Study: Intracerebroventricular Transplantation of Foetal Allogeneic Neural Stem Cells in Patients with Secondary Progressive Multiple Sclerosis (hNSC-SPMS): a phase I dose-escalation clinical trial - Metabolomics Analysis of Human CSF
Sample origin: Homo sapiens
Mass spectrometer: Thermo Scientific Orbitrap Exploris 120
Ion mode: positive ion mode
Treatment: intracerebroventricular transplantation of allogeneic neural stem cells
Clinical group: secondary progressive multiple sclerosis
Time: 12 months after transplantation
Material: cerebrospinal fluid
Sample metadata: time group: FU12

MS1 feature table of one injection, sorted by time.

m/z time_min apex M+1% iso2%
155.9874 3.82 4.0e5 - -
428.2692 3.82 3.9e5 - -
213.9463 3.82 3.8e5 - -
228.0076 3.82 3.7e5 - -
91.0013 3.82 3.2e5 - -
119.5140 3.82 3.1e5 - -
224.9885 3.82 3.0e5 - -
96.0035 3.82 3.0e5 - -
67.9959 3.82 3.0e5 - -
157.9885 3.82 2.9e5 - -
812.6173 3.82 2.8e5 - -
96.5149 3.82 2.5e5 - -
310.9105 3.82 2.3e5 - -
334.9142 3.82 2.1e5 - -
124.5228 3.82 2.0e5 - -
334.0464 3.82 1.8e5 - -
407.3459 3.82 1.8e5 - -
123.0490 3.82 1.8e5 - -
432.2903 3.82 1.7e5 - -
124.9644 3.82 1.2e5 - -
178.9907 3.82 6.9e5 - -
132.9551 3.82 6.3e5 - -
169.9602 3.82 6.1e5 - -
116.5168 3.82 5.7e5 - -
434.8070 3.82 5.7e5 46 -
188.0003 3.82 5.4e5 - -
433.7993 3.82 5.2e5 - -
123.9549 3.82 5.2e5 - -
103.0110 3.82 5.1e5 - -
344.9038 3.82 4.8e5 - -
302.9162 3.82 4.6e5 - -
81.9958 3.82 3.9e5 - -
122.5249 3.82 3.9e5 - -
95.0041 3.82 3.2e5 - -
96.9609 3.82 2.9e5 - -
117.0153 3.82 2.6e5 - -
150.9958 3.82 2.5e5 - -
131.0218 3.82 2.2e5 - -
193.5039 3.82 2.2e5 - -
333.5473 3.82 2.2e5 - -
300.9207 3.82 2.1e5 - -
160.9696 3.82 2.1e5 - -
82.9944 3.82 2.0e5 - -
196.9937 3.82 2.0e5 - -
128.9509 3.82 2.0e5 - -
150.9657 3.82 1.9e5 - -
234.4593 3.82 1.9e5 - -
131.0327 3.82 1.7e5 - -
117.0259 3.82 1.7e5 - -
143.9589 3.83 7.7e5 - -
213.0113 3.83 7.3e5 - -
95.0030 3.83 6.4e5 - -
162.9844 3.83 5.5e5 - -
200.9957 3.83 5.3e5 - -
119.5230 3.83 4.6e5 - -
315.8904 3.83 3.8e5 - -
129.5357 3.83 3.7e5 - -
239.2370 3.83 3.2e5 - -
123.5234 3.83 3.2e5 - -
114.5158 3.83 3.1e5 - -
217.0070 3.83 2.9e5 - -
166.9801 3.83 2.6e5 - -
317.8895 3.83 2.5e5 - -
166.9907 3.83 2.2e5 - -
101.0103 3.83 2.0e5 - -
133.9747 3.83 1.9e5 - -
415.8146 3.83 1.8e5 - -
105.5201 3.83 7.0e5 - -
137.9875 3.83 6.6e5 - -
420.2898 3.83 6.1e5 - -
104.0089 3.83 4.7e5 - -
164.9813 3.83 3.6e5 - -
72.9906 3.83 3.6e5 - -
72.9372 3.83 3.0e5 - -
456.1682 3.83 2.8e5 - -
427.2978 3.83 2.4e5 - -
117.5234 3.83 2.2e5 - -
161.4943 3.83 2.2e5 - -
84.0809 3.83 2.2e5 - -
788.6106 3.83 2.1e5 - -
247.4679 3.83 2.0e5 - -
78.5005 3.83 1.9e5 - -
197.0007 3.83 1.8e5 - -
206.0176 3.83 1.8e5 - -
224.9918 3.83 1.5e5 - -
169.0059 3.84 2.3e5 - -
140.9514 3.84 1.9e5 - -
249.5929 3.84 1.9e5 - -
234.1319 3.84 6.6e5 47 -
119.0294 3.84 5.9e5 - -
333.0475 3.84 4.0e5 - -
122.9640 3.84 3.4e5 - -
110.0088 3.84 2.9e5 - -
89.0109 3.84 2.7e5 - -
429.0888 3.84 2.1e5 - -
163.9839 3.84 2.1e5 - -
109.5157 3.84 1.5e5 - -
149.9880 3.85 6.3e5 - -
108.0151 3.85 3.0e5 - -
129.9790 3.85 2.6e5 - -
270.1060 3.85 2.2e5 - -
166.0041 3.85 1.3e5 - -
304.9166 3.85 1.2e5 - -
241.0271 3.85 1.1e5 - -
114.9643 3.85 7.0e5 - -
196.0168 3.85 6.9e5 - -
594.1585 3.85 3.2e5 55 -
537.1497 3.85 2.9e5 - -
184.9894 3.85 1.9e5 - -
69.4952 3.85 1.6e5 - -
299.0618 3.85 1.5e5 - -
118.0294 3.85 1.5e5 - -
98.0156 3.86 3.2e5 - -
125.5296 3.86 3.1e5 - -
251.9346 3.86 2.8e5 - -
127.9794 3.86 1.8e5 - -
110.0336 3.86 1.7e5 - -
160.9644 3.86 1.2e5 - -
373.1048 3.86 1.1e5 - -
288.8889 3.86 1.0e5 - -
273.0970 3.86 1.0e5 - -
108.0231 3.86 4.4e5 - -
137.0375 3.86 3.1e5 - -
165.9828 3.86 2.4e5 - -
89.0029 3.86 1.9e5 - -
133.0328 3.86 1.7e5 - -
118.0165 3.86 1.7e5 - -
119.5174 3.86 1.3e5 - -
139.0410 3.87 3.9e5 - -
117.5301 3.87 3.9e5 - -
667.1770 3.87 2.9e5 - -
407.8198 3.87 2.7e5 - -
182.9618 3.87 2.2e5 - -
94.5469 3.87 2.0e5 - -
160.0055 3.87 1.8e5 - -
649.1247 3.87 1.5e5 - -
164.9939 3.87 1.4e5 - -
173.0301 3.87 4.6e5 - -
131.0351 3.87 3.4e5 - -
249.9390 3.87 2.7e5 - -
272.2302 3.87 1.7e5 - -
70.0126 3.87 1.7e5 - -
224.0669 3.87 1.3e5 - -
355.8764 3.87 1.0e5 - -
105.0164 3.88 3.4e5 - -
107.5175 3.88 2.7e5 - -
115.5174 3.88 1.9e5 - -
203.0811 3.88 2.3e5 - -
99.5313 3.88 1.7e5 - -
150.0142 3.89 3.7e5 - -
193.9891 3.89 2.5e5 - -
556.1729 3.89 2.4e5 - -
429.0888 3.89 1.8e5 - -
862.6010 3.89 1.7e5 - -
277.8601 3.89 1.6e5 - -
143.9968 3.89 1.1e5 - -
318.8867 3.89 4.6e5 - -
487.1098 3.89 1.5e5 - -
891.5796 3.90 5.0e5 - -
174.9534 3.90 4.7e5 - -
955.0487 3.90 4.2e5 - -
101.0117 3.90 1.8e5 - -
170.9611 3.90 1.6e5 - -
165.9941 3.90 1.5e5 - -
890.5134 3.90 7.1e5 53 -
835.8567 3.90 4.6e5 - -
835.1076 3.90 4.3e5 - -
953.8333 3.90 3.0e5 - -
835.7936 3.91 4.1e5 - -
955.2636 3.91 3.9e5 - -
835.9186 3.91 3.7e5 - -
131.9299 3.91 2.3e5 - -
836.1678 3.91 2.0e5 - -
213.9829 3.91 1.3e5 - -
955.1924 3.91 3.8e5 - -
786.1020 3.91 2.5e5 - -
954.9776 3.91 2.3e5 - -
955.3340 3.91 2.2e5 - -
199.0294 3.91 1.5e5 - -
835.9821 3.92 6.4e5 - -
891.7132 3.92 3.2e5 - -
835.0457 3.92 1.9e5 - -
127.9722 3.92 1.4e5 - -
891.6464 3.92 3.3e5 - -
836.0440 3.92 2.5e5 - -
96.5150 3.92 1.6e5 - -
890.7134 3.92 1.6e5 - -
72.9371 3.92 1.5e5 - -
282.9105 3.92 2.2e5 - -
83.0605 3.92 1.8e5 - -
107.5175 3.92 1.3e5 - -
785.8652 3.93 2.1e5 - -
891.9786 3.93 2.1e5 - -
890.3796 3.93 2.1e5 - -
112.5198 3.93 5.0e5 - -
954.1186 3.93 2.0e5 - -
538.1495 3.93 1.0e5 - -
955.1197 3.94 3.5e5 - -
955.4065 3.94 3.3e5 - -
785.7497 3.94 1.7e5 - -
161.9696 3.94 1.2e5 - -
786.8062 3.94 3.9e5 - -
119.0294 3.94 3.2e5 - -
891.7126 3.94 2.7e5 - -
786.9836 3.94 2.4e5 - -
888.5068 3.94 1.6e5 - -
190.0714 3.94 1.1e5 - -
786.7477 3.95 4.4e5 - -
954.0497 3.95 2.7e5 - -
138.4801 3.95 1.8e5 - -
95.0440 3.95 1.3e5 - -
884.7818 3.95 1.2e5 - -
247.9434 3.95 1.1e5 - -
110.0089 3.95 1.2e5 - -
835.7308 3.96 2.1e5 - -
522.1363 3.96 1.3e5 - -
83.0378 3.96 1.0e5 - -
953.7627 3.96 1.7e5 - -
147.9837 3.96 1.5e5 - -
248.1476 3.96 9.8e4 - -
249.9573 3.96 9.4e4 - -
954.9047 3.97 1.9e5 - -
890.3122 3.97 1.6e5 195 -
83.5360 3.97 1.1e5 - -
340.2847 3.97 8.0e4 - -
786.6285 3.97 1.7e5 - -
610.1848 3.97 1.1e5 - -
890.5795 3.97 3.0e5 - -
113.5175 3.97 2.0e5 - -
203.0855 3.97 1.2e5 - -
448.1170 3.97 1.2e5 - -
114.5172 3.97 9.7e4 - -
296.5382 3.97 9.1e4 - -
119.5155 3.97 8.6e4 - -
247.4678 3.97 8.2e4 - -
235.2058 3.97 7.9e4 - -
785.8073 3.98 1.6e5 - -
133.9747 3.98 1.0e5 - -
94.0036 3.98 1.0e5 - -
338.3419 3.98 8.7e4 - -
331.9156 3.98 8.6e4 - -
611.1686 3.98 9.5e4 - -
891.8474 3.99 2.5e5 - -
835.6688 3.99 2.5e5 - -
119.0295 3.99 2.4e5 - -
835.8573 3.99 1.4e5 - -
125.5356 3.99 1.1e5 - -
890.7149 3.99 1.1e5 - -
160.0055 3.99 9.8e4 - -
113.5280 3.99 9.4e4 - -
834.7300 3.99 1.4e5 - -
953.9758 3.99 1.3e5 - -
631.1930 3.99 1.0e5 - -
355.2844 3.99 7.8e4 - -
98.0157 4.00 1.1e5 - -
77.0012 4.00 8.5e4 - -
105.9537 4.00 6.6e4 - -
536.1660 4.00 9.8e4 - -
125.9537 4.00 7.8e4 - -
91.0276 4.00 7.6e4 - -
101.0111 4.00 7.6e4 - -
83.5359 4.01 1.1e5 - -
271.9165 4.01 5.2e4 - -
143.9969 4.01 6.6e4 - -
241.2163 4.01 5.8e4 - -
287.9802 4.01 5.1e4 - -
156.9906 4.02 6.1e5 - -
482.1545 4.02 4.6e4 - -
295.8832 4.03 5.5e4 - -
259.8942 4.03 5.3e4 - -
78.5002 4.03 5.1e4 - -
891.4449 4.03 1.6e5 - -
101.0117 4.03 8.8e4 - -
557.1739 4.03 7.6e4 - -
508.1889 4.03 6.7e4 - -
164.9813 4.03 5.6e4 - -
115.9642 4.04 6.3e5 - -
119.0295 4.04 1.7e5 - -
375.0950 4.04 5.2e4 - -
704.2119 4.04 5.2e4 - -
132.9753 4.04 4.5e4 - -
221.0346 4.04 7.3e4 - -
67.9958 4.04 6.3e4 - -
247.4678 4.04 6.2e4 - -
119.5162 4.05 7.7e4 - -
596.1559 4.05 6.4e4 - -
122.0194 4.05 6.3e4 - -
93.0042 4.05 1.9e5 - -
333.5474 4.05 6.6e4 - -
109.5155 4.05 4.8e4 - -
115.9642 4.06 5.6e5 - -
102.0095 4.06 1.3e5 - -
110.0088 4.06 7.7e4 - -
120.5258 4.06 6.7e4 - -
113.0711 4.06 4.8e4 - -
242.9825 4.06 9.7e4 - -
119.9572 4.06 5.4e4 - -
263.2370 4.06 4.3e4 - -
145.0496 4.07 4.0e5 - -
172.9907 4.07 6.6e4 - -
122.9639 4.07 5.7e4 - -
187.9595 4.07 4.6e4 - -
110.0601 4.07 4.4e4 - -
145.0353 4.07 3.0e5 - -
236.9387 4.07 6.9e4 - -
72.9371 4.07 5.5e4 - -
343.2480 4.07 5.4e4 - -
111.5220 4.08 7.2e5 - -
297.0374 4.08 8.4e4 - -
248.1476 4.08 7.2e4 - -
227.9828 4.08 1.0e5 - -
113.0295 4.08 7.2e4 - -
539.1469 4.08 7.2e4 - -
115.9642 4.09 5.3e5 - -
98.0159 4.09 9.8e4 - -
741.1959 4.09 5.9e4 - -
224.9918 4.09 5.8e4 - -
94.5468 4.09 5.7e4 - -
160.9836 4.09 5.6e4 - -
153.9933 4.09 5.6e4 - -
68.9935 4.10 6.9e5 - -
184.9855 4.10 5.7e5 - -
76.0393 4.10 5.9e4 - -
482.1544 4.11 4.4e4 - -
217.9984 4.11 5.9e4 - -
404.8165 4.11 5.4e4 - -
197.0008 4.11 4.3e4 - -
221.9939 4.11 4.2e4 - -
82.0223 4.12 5.6e4 - -
577.1265 4.12 4.8e4 - -
132.9750 4.12 4.5e4 - -
172.9955 4.12 4.5e4 - -
100.1123 4.12 4.4e4 - -
147.9705 4.12 1.2e5 - -
294.8629 4.12 6.7e4 - -
201.9836 4.12 6.7e4 - -
125.5356 4.12 6.6e4 - -
535.1705 4.12 4.3e4 - -
115.9642 4.13 4.8e5 - -
181.9959 4.13 1.2e5 - -
188.9785 4.13 5.2e4 - -
200.9907 4.13 5.1e4 - -
117.9347 4.13 4.5e4 - -
169.9976 4.13 6.5e4 - -
149.9560 4.13 4.5e4 - -
467.1247 4.14 4.2e4 - -
90.5071 4.14 7.4e5 - -
76.0394 4.14 6.6e4 - -
115.9642 4.15 4.5e5 - -
299.9127 4.15 8.2e4 - -
200.9910 4.15 5.7e4 - -
236.9387 4.15 5.2e4 - -
575.1058 4.15 4.5e4 - -
156.9757 4.15 6.2e4 - -
117.0249 4.15 4.7e4 - -
259.8942 4.15 4.5e4 - -
112.5198 4.15 2.1e5 - -
74.0601 4.15 6.1e4 - -
97.9689 4.15 5.2e4 - -
243.1955 4.15 4.7e4 - -
173.9886 4.16 9.3e4 - -
704.2122 4.16 5.1e4 - -
170.9611 4.16 4.3e4 - -
217.0032 4.17 5.0e4 - -
300.5553 4.17 4.3e4 - -
68.9935 4.17 5.1e5 - -
98.0144 4.17 2.4e5 - -
99.5152 4.17 7.7e4 - -
98.0161 4.18 7.9e4 - -
657.2274 4.18 4.4e4 - -
119.5174 4.18 5.7e4 - -
239.2006 4.18 5.0e4 - -
175.9766 4.18 4.5e4 - -
115.9642 4.19 4.0e5 - -
114.0173 4.19 1.6e5 - -
197.9924 4.19 6.7e4 - -
158.1652 4.19 4.8e4 - -
83.0389 4.19 4.4e4 - -
117.9348 4.19 4.3e4 - -
73.0465 4.19 4.8e4 - -
128.9712 4.20 5.0e4 - -
86.0065 4.20 4.9e4 - -
110.0087 4.21 5.1e4 - -
112.0208 4.21 4.4e4 - -
200.9910 4.21 4.3e4 - -
160.0968 4.21 4.4e4 - -
119.0294 4.22 1.1e5 - -
172.9962 4.22 5.5e4 - -
188.9786 4.22 4.3e4 - -
160.0055 4.24 5.7e4 - -
254.2196 4.24 4.8e4 - -
68.9935 4.24 5.4e5 - -
115.9642 4.25 3.7e5 - -
143.0396 4.25 1.8e5 - -
77.0011 4.25 6.5e4 - -
102.5529 4.25 5.0e4 - -
89.0109 4.25 5.9e4 - -
94.0034 4.25 5.7e4 - -
634.1513 4.25 5.5e4 - -
90.5071 4.26 6.3e5 - -
